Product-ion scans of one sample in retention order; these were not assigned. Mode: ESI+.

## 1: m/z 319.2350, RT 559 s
strong (>30%): 165.0904
medium (5-30%): 122.0755 137.0959 138.0997 145.0942 161.1316 165.0577 166.0946 205.1236 277.0878
weak (<5%): 149.0246

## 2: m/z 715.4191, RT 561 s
strong (>30%): 465.2070 491.2639 492.2677
medium (5-30%): 161.1329 180.0750 203.0528 225.0728 243.0860 247.1344 261.1179 281.1829 307.2257 317.2042 357.2458 363.2813 367.7335 466.2202 553.3665 610.9031

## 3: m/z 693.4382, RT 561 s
strong (>30%): 281.1784 307.2265 513.3612 514.3588 691.4100
medium (5-30%): 91.0540 95.0813 119.0861 121.1013 123.0806 131.0863 145.0991 146.1092 147.1171 149.1059 161.0910 161.1314 171.1105 189.1289 207.1381 215.1789 233.1873 282.1805 283.1844 307.2817 308.2300 309.2357 315.2278 321.2097 337.1302 377.2547 391.2463 513.2491 515.3636 540.0024 622.0335

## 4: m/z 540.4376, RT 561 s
strong (>30%): 283.2629 340.3217 341.3231
medium (5-30%): 102.0916 123.1155 184.0729 256.2628 284.2681 366.3307
weak (<5%): 77.0366 121.0649 124.1196 145.0991 159.1017 185.0499 189.0706 212.0244 241.1438 299.0673 300.2897 311.2914 384.3049

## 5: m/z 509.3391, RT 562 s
strong (>30%): 165.0902 205.1232 245.0476 285.0797
medium (5-30%): 149.0949 165.0572 166.0915 206.1264 246.0537 286.0788
weak (<5%): 119.0907 135.1201 136.0858 137.0534 137.0956 151.0727 164.0871 172.0071 179.1051 184.0726 187.1169 191.1008 204.1150 205.1561 247.0467 274.2778 285.0462 287.0672 335.1932 478.0027 509.3435

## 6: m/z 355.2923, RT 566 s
strong (>30%): 91.0540 93.0686 95.0845 105.0701 107.0849 109.0998 119.0848 121.0995 133.1005 135.1164 147.1153 161.1340
medium (5-30%): 77.0364 79.0523 80.0585 81.0660 91.0326 94.0702 96.0867 108.0884 110.1037 111.0791 123.1151 134.1038 145.0956 149.1302 163.1477 175.1456 177.1644 185.1252 189.1659 191.1758 201.1653 217.1927 259.2417 277.2559

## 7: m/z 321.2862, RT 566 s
strong (>30%): 93.0692 95.0840 105.0689 107.0858 109.0979 121.1001 133.1011
medium (5-30%): 79.0500 80.0567 81.0319 81.0675 87.0444 91.0525 92.0540 94.0751 95.0473 96.0894 97.0656 103.0534 113.0600 117.0695 119.0842 122.1025 123.1088 131.0852 135.1171 137.0943 145.1000 147.1178 149.1356 159.1223 173.1324 175.1460 177.1671 201.1640 203.1771

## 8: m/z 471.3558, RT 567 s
strong (>30%): 321.2765
medium (5-30%): 151.0718 173.0571 178.0493 196.0588 213.0877 322.2774 356.3314 469.3211
weak (<5%): 191.1051 451.3262

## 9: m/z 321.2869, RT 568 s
strong (>30%): 91.0530 93.0695 95.0845 105.0681 107.0850 109.1003 119.0843 121.0986 133.0988
medium (5-30%): 79.0527 81.0324 81.0692 87.0434 95.0491 96.0865 97.0640 106.0715 113.0588 117.0684 123.1150 131.0834 132.0888 135.1157 145.1012 147.1155 149.1329 159.1151 161.1321 173.1338 175.1493 189.1629
weak (<5%): 77.0371 109.0600 110.1043 137.1296 149.0949

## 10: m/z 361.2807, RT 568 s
strong (>30%): 98.9751
medium (5-30%): 95.0845 99.9794 102.9469 107.0864 108.0528 109.0875 113.9726 115.0054 116.9799 118.9789 134.9944 135.1145 150.0851 158.9685 177.1740 180.1138 189.0789 189.1201 190.1251 198.1295 201.0578 280.2714 317.2080 335.2256 336.2237

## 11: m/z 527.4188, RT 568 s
strong (>30%): 189.1204 198.1256 358.2622 377.2343
medium (5-30%): 98.9745 116.9864 134.9966 207.1340 321.2787 335.2223 358.7636 359.2637 378.2386
weak (<5%): 95.0854 109.0998 123.1165 135.1165 149.1326 153.0051 155.0074 168.1183 177.1212 180.1162 184.0725 190.1228 199.1258 200.1150 232.0612 322.2819 359.2215

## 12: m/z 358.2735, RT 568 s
strong (>30%): 98.9749 189.1225
medium (5-30%): 81.0693 91.0508 95.0849 109.1016 116.9859 121.0982 123.1158 134.9940 135.1186 149.1322 151.0303 153.0051 177.1205 180.1168 191.1797 198.1276 264.2413 279.2669 321.2832 335.2275 336.2267
weak (<5%): 93.0611 96.9959 111.1128 115.0041 119.0842 133.1040 159.1154 161.1341 168.1155 261.2587 263.2413 322.2833 353.2343

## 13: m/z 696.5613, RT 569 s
strong (>30%): 198.1275 358.2638 358.7657 361.2713
medium (5-30%): 189.1219 359.2667 362.2750 377.2362
weak (<5%): 207.1323 359.7681 360.2607

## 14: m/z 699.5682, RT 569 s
strong (>30%): 361.2713
medium (5-30%): 189.1219 198.1274 358.2633 358.7654 359.2663 362.2747
weak (<5%): 363.2779 377.2374

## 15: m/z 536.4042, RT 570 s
strong (>30%): 98.9747 189.1220 198.1270 321.2803 377.2373 393.2053
medium (5-30%): 81.0712 93.0685 95.0846 107.0849 109.0999 121.1009 123.1158 131.0000 134.9965 135.1166 149.0079 149.1339 181.0515 183.0297 187.0157 189.0271 191.0215 203.0226 241.0401 245.0369 255.0539 263.2350 299.0949 322.2823 336.1980 358.2621 395.2038 396.2087 397.2103 398.2054

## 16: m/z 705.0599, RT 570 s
strong (>30%): 198.1270 358.2639 358.7650
medium (5-30%): 189.1215 263.2369 321.2793 359.2675 361.2708 362.2734 363.2794 366.2602 367.2791 368.2849 377.2363 393.2079 395.2088 396.2147 397.2102
weak (<5%): 95.0829 98.9742 109.1005 121.1001 199.1263 207.1333 235.1442 241.0383 245.0294 297.0994 303.2694 322.2821 336.1923 366.7634 367.7507 368.2502 378.2446 394.2099

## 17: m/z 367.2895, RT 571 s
strong (>30%): 95.0855 98.9733 109.1007 116.9851 121.0977 131.0005 149.0113 159.1094 167.0227 171.0319 173.0083 177.0196 189.1232 191.0204 203.0238 337.2118 338.2050
medium (5-30%): 81.0700 119.0826 134.9954 135.1187 136.9949 147.1143 151.0177 154.9971 161.0109 163.1486 183.0125 190.9980 193.0057 201.0427 205.0187 221.0620 241.0389 319.1936 335.2310

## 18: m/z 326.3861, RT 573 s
strong (>30%): 186.2209
medium (5-30%): 98.9630 133.1022 134.1011 184.2002 187.2258 191.1199 256.8964

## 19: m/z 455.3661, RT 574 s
strong (>30%): 173.1071 187.1478 191.1777 201.1625
medium (5-30%): 95.0843 119.0850 121.0976 131.0876 133.1008 145.1033 147.1138 149.1305 159.1170 161.1324 163.1491 175.1445 177.0887 177.1635 179.1454 188.1478 189.1669 192.1849 199.1438 202.1691 203.1767 207.1809 213.1677 215.1799 216.1827 221.1946 229.1950 230.1938 231.2090 247.1736 391.3325 409.3493

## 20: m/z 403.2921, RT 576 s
strong (>30%): 151.0740
medium (5-30%): 115.9621 117.9601 123.0805 133.9723 152.0790 174.0940 177.0951 188.1080 191.1054 202.1212 213.1141 228.1403 247.9335 373.1826 374.1967
weak (<5%): 95.0830 102.9570 107.0890 116.9682 150.9564 151.9845 173.0903 186.0975 189.0923 192.1095 205.1194 212.9189 228.9802 289.9443 290.9212 340.2135 347.1960 358.2902 388.2110 394.9670

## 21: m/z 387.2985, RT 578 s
strong (>30%): 151.0739 191.1064
medium (5-30%): 135.1155 161.1002 175.1118 176.0826 177.0929 187.1084 189.1219 192.1094 205.0180 205.1238
weak (<5%): 113.0602 121.1007 163.1133 167.9684 174.1228 176.1147 178.0668 201.1240 206.1308 329.1991

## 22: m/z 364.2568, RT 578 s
strong (>30%): 136.0391
medium (5-30%): 95.0851 108.0429 109.0991 110.0593 137.0405 154.0522 211.2044 320.2569 346.2373
weak (<5%): 85.1035 109.0497 121.0980 122.0589 131.0743 133.1009 135.1120 139.0044 147.1178 161.1431 164.0380 165.0874 197.0456 234.1153 347.2502

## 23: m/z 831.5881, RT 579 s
strong (>30%): 426.2767 427.2803
medium (5-30%): 184.0745 428.2878 429.2804 829.5383 831.5825
weak (<5%): 151.0748 173.0546 277.2110 278.2228 354.1827 377.2579 378.2691 426.1813 427.3784 461.2153 479.2612 752.7930 828.5367

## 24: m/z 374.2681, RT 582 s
strong (>30%): 337.2040
medium (5-30%): 109.0993 131.0004 135.1193 149.0123 167.0230 319.1920 320.1995 338.2101 355.2174
weak (<5%): 91.0535 93.0667 95.0810 96.0861 105.0684 108.0885 123.1129 133.1059 147.1169 161.1295 172.0266 197.1208 223.0506 263.2354 337.2777

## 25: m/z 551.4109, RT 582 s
strong (>30%): 337.2040
medium (5-30%): 109.0989 131.0015 149.0108 167.0220 197.1184 206.1256 263.2353 319.1932 337.2755 338.2113 355.2158 374.2545 374.7598 393.2318
weak (<5%): 95.0850 107.0842 121.1037 132.0036 133.1015 137.1322 147.1147 161.1311 175.1477 223.0536 243.1413 245.2242 264.2382 320.1923 339.2044 341.1955 359.2090 360.2211 369.3365 375.2606 394.2330

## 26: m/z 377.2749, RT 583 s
strong (>30%): 130.9968 149.0132 167.0212 319.1959 337.2055 338.2087
medium (5-30%): 95.0731 95.0859 98.9681 105.0699 107.0498 107.0813 119.0837 121.0090 133.0965 133.9688 136.0374 153.0387 156.0439 162.1348 223.0476 320.1906 321.1752 321.1971 339.2038 341.2089 345.1985 355.2123 375.2479

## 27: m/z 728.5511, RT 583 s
strong (>30%): 374.2586 377.2661
medium (5-30%): 197.1198 206.1237 243.1416 337.2055 374.7603 375.2560 378.2688
weak (<5%): 149.0121 167.0238 263.2386 319.1938 337.2733 338.2084 355.2155 376.2542 393.2322

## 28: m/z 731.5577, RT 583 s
strong (>30%): 377.2661
medium (5-30%): 337.2052 374.2587 374.7610 375.2554 378.2699
weak (<5%): 197.1183 379.2737

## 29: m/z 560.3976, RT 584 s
strong (>30%): 263.2373 335.1657
medium (5-30%): 109.1009 121.1035 123.1169 135.1153 137.1340 147.1124 161.1326 163.1469 167.0375 175.1492 184.0764 185.0164 189.0033 189.1562 195.0671 228.9984 229.0414 231.0060 243.0151 245.2258 257.0300 259.0281 264.2425 313.0757 333.1530 334.1662 336.1692 337.1750 337.2691 339.1786 409.1922 411.2019 412.2045 413.2085

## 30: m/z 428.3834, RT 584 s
strong (>30%): 85.0274 144.0990 151.0751 167.0735 191.1083 311.2926 337.2030 369.3010
medium (5-30%): 95.0833 119.0833 129.0817 130.0872 135.0799 137.1286 147.1190 149.0910 165.0858 173.0953 175.1344 177.0704 177.0904 189.0868 205.1210 211.0916 217.1235 221.1170 231.1310 257.2293 267.2654 319.1974 338.2149 355.2222 370.3024 393.1931 408.2891

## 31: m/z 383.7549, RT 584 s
strong (>30%): 91.0545 93.0665 95.0832 102.0532 107.0866 109.0979 121.0996 131.0005 133.1002 149.0097 157.0187 160.0970 170.9880 173.1061 181.0553 185.0108 199.0311 217.0173 230.9957 231.0537 255.0648 333.1515 334.1679 335.1663 351.1588
medium (5-30%): 119.0806 148.1132 166.0223 172.9922 177.1673 188.9972 189.1611 193.0366 195.0703 203.0032 243.0147

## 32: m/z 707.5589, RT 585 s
strong (>30%): 353.2664 375.2472 377.2666
medium (5-30%): 335.1655 354.2649 376.2524 378.2689
weak (<5%): 317.1977 319.1960 353.1470 355.2718 377.1876 379.2801 534.5198 585.3263 622.0228

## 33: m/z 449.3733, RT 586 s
strong (>30%): 151.0739 177.0907 191.1061 205.1203
medium (5-30%): 135.0784 152.0798 165.0908 175.1102 178.0975 184.9462 189.0898 190.0966 192.1116 203.1045 206.1227 217.1258
weak (<5%): 123.0769 145.0181 145.1040 161.0930 163.1183 164.0818 166.0931 173.0912 176.0860 186.9469 187.1093 193.1209 218.1262 219.1405 231.1328 312.2932 413.3439 431.3399 432.3554 447.3057

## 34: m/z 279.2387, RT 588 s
strong (>30%): 95.0852 109.1003 121.0993 123.1159 135.1161
medium (5-30%): 79.0532 81.0689 91.0561 93.0688 96.0827 105.0687 107.0844 109.0643 110.1019 115.0526 119.0616 119.0863 131.0839 133.1006 137.1336 144.0902 145.0961 146.1053 149.0960 149.1342 151.1356 159.1107 161.1312 162.1392 163.1103 163.1464 173.1315 177.1616 187.1490 191.1420 261.2221

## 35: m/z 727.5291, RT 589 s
strong (>30%): 375.2509
medium (5-30%): 376.2547 377.2649

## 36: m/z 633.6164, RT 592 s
strong (>30%): 95.0844 97.0999 109.0998 111.1165 123.1162 137.1311 263.2747 281.2845 299.2943
medium (5-30%): 81.0683 96.0887 110.1020 124.1170 125.1306 138.1352 151.1481 165.1642 179.1821 193.1930 207.2111 221.2300 264.2759 282.2854 300.2989 317.1821 335.1882 631.4368
weak (<5%): 79.0517 83.0826 93.0679 98.1048 99.0803 139.1510 147.1158 227.2365 239.2324

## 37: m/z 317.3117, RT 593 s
strong (>30%): 95.0845 109.1003
medium (5-30%): 79.0513 81.0675 96.0911 97.0987 110.1050 123.1180
weak (<5%): 80.0439 91.0531 137.1288 151.1465 191.1031 281.2863 282.2835

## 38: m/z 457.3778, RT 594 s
strong (>30%): 191.1797 203.1793
medium (5-30%): 107.0851 109.1002 119.0819 121.0975 133.0993 135.1172 149.1297 161.1323 163.1463 187.1453 189.1636 190.1699 192.1815 204.1833 205.1877 217.1964 221.1911 231.2109 249.1852 250.1908
weak (<5%): 122.1005 123.1142 147.1168 153.0886 159.1149 165.0951 167.1086 175.1498 177.1635 215.1776 229.1949 235.1723 393.3517 437.2855

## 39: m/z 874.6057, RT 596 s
strong (>30%): 464.2831 465.2902
medium (5-30%): 208.0640 339.2690 357.2780
weak (<5%): 126.0234 201.1616 215.1803 288.1335 302.1351 321.2598 328.1521 335.1857 340.2753 354.1730 358.2819 464.1994 466.2845 482.2894 820.5556 821.5631

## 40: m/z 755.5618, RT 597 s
strong (>30%): 375.2509 403.2840
medium (5-30%): 184.0738 374.3055 376.2513 399.2519 400.2549 401.2658 404.2821
weak (<5%): 293.2498 377.2560 401.1606 402.2692 738.4523

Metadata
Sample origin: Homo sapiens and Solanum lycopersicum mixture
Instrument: maXis
Extract: 70/30 methanol/water, SPE Oasis HLB
Serum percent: 20
Material: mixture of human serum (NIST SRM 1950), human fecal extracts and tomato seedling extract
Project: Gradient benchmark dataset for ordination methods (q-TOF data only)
